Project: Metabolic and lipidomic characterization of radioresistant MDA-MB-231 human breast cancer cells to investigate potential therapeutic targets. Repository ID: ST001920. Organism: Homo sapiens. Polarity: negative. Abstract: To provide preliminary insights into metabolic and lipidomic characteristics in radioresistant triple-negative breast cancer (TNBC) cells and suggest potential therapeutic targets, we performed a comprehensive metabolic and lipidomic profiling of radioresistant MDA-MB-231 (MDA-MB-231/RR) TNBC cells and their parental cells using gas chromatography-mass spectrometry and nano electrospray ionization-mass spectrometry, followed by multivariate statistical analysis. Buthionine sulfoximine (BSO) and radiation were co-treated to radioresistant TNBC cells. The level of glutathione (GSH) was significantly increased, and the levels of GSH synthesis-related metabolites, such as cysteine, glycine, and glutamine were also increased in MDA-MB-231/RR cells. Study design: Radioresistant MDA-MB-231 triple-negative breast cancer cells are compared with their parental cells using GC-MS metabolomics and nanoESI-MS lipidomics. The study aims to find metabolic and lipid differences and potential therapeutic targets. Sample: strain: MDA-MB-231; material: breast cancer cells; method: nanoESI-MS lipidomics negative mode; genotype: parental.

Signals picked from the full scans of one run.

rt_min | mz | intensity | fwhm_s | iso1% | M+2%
1.82 | 509.1 | 5.5e3 | 6 | - | -
1.82 | 611.2 | 6.8e3 | 4 | 51 | -
1.82 | 566.1 | 6.8e3 | 7 | - | -
1.82 | 747.6 | 5.7e3 | 6 | - | -
1.83 | 786.2 | 8.9e3 | 3 | - | -
1.83 | 789.3 | 6.5e3 | 11 | 70 | -
1.83 | 760.4 | 6.7e3 | 8 | - | -
1.83 | 561.5 | 5.9e3 | 6 | - | -
1.83 | 585.8 | 5.7e3 | 4 | - | -
1.83 | 537.2 | 1.0e4 | 4 | - | -
1.83 | 564.5 | 7.5e3 | 3 | - | -
1.83 | 563.7 | 6.1e3 | 1 | - | -
1.83 | 887.6 | 5.3e3 | 5 | 75 | -
1.84 | 747.7 | 5.1e3 | 1 | - | -
1.84 | 788.5 | 8.9e3 | 7 | 40 | -
1.84 | 534.8 | 6.6e3 | 1 | - | -
1.85 | 586.1 | 6.9e3 | 18 | - | -
1.85 | 535.3 | 7.8e3 | 3 | - | -
1.86 | 559.0 | 6.1e3 | 9 | - | -
1.86 | 563.8 | 9.9e3 | 3 | - | -
1.86 | 885.6 | 7.1e3 | 6 | - | -
1.87 | 536.7 | 7.7e3 | 1 | - | -
1.87 | 559.1 | 6.9e3 | 4 | 55 | -
1.87 | 610.2 | 5.2e3 | 9 | - | -
1.87 | 585.2 | 1.1e4 | 5 | - | -
1.87 | 561.2 | 6.2e3 | 2 | - | -
1.87 | 608.8 | 5.5e3 | 6 | - | -
1.87 | 582.8 | 5.4e3 | 8 | - | -
1.87 | 565.8 | 5.2e3 | 2 | - | -
1.88 | 538.9 | 5.2e3 | 5 | - | -
1.88 | 785.7 | 7.7e3 | 3 | - | -
1.88 | 568.2 | 5.3e3 | 9 | 32 | -
1.88 | 562.0 | 5.5e3 | 1 | - | -
1.89 | 593.7 | 5.4e3 | 1 | - | -
1.89 | 563.0 | 1.4e4 | 3 | - | -
1.89 | 584.0 | 6.5e3 | 5 | - | -
1.90 | 565.0 | 9.7e3 | 6 | - | -
1.90 | 586.1 | 5.9e3 | 3 | - | -
1.90 | 586.6 | 5.6e3 | 1 | - | -
1.90 | 562.4 | 7.4e3 | 3 | - | -
1.91 | 747.6 | 5.6e3 | 5 | - | -
1.91 | 887.6 | 5.6e3 | 6 | - | -
1.92 | 537.2 | 1.1e4 | 1 | - | -
1.92 | 760.0 | 5.6e3 | 1 | - | -
1.92 | 561.0 | 6.1e3 | 8 | - | -
1.93 | 535.3 | 8.5e3 | 4 | - | -
1.93 | 558.7 | 6.1e3 | 4 | - | -
1.93 | 537.1 | 1.3e4 | 6 | - | -
1.93 | 760.2 | 6.1e3 | 1 | - | -
1.95 | 585.7 | 6.0e3 | 2 | - | -
1.95 | 788.6 | 7.6e3 | 4 | - | -
1.95 | 787.6 | 5.4e3 | 14 | - | -
1.95 | 563.3 | 1.3e4 | 2 | - | -
1.95 | 585.2 | 9.4e3 | 2 | - | -
1.95 | 887.6 | 6.4e3 | 3 | - | -
1.96 | 562.7 | 1.1e4 | 1 | - | -
1.96 | 786.7 | 7.7e3 | 13 | - | -
1.96 | 566.4 | 5.1e3 | 1 | - | -
1.96 | 609.1 | 5.3e3 | 2 | - | -
1.98 | 562.3 | 6.0e3 | 4 | - | -
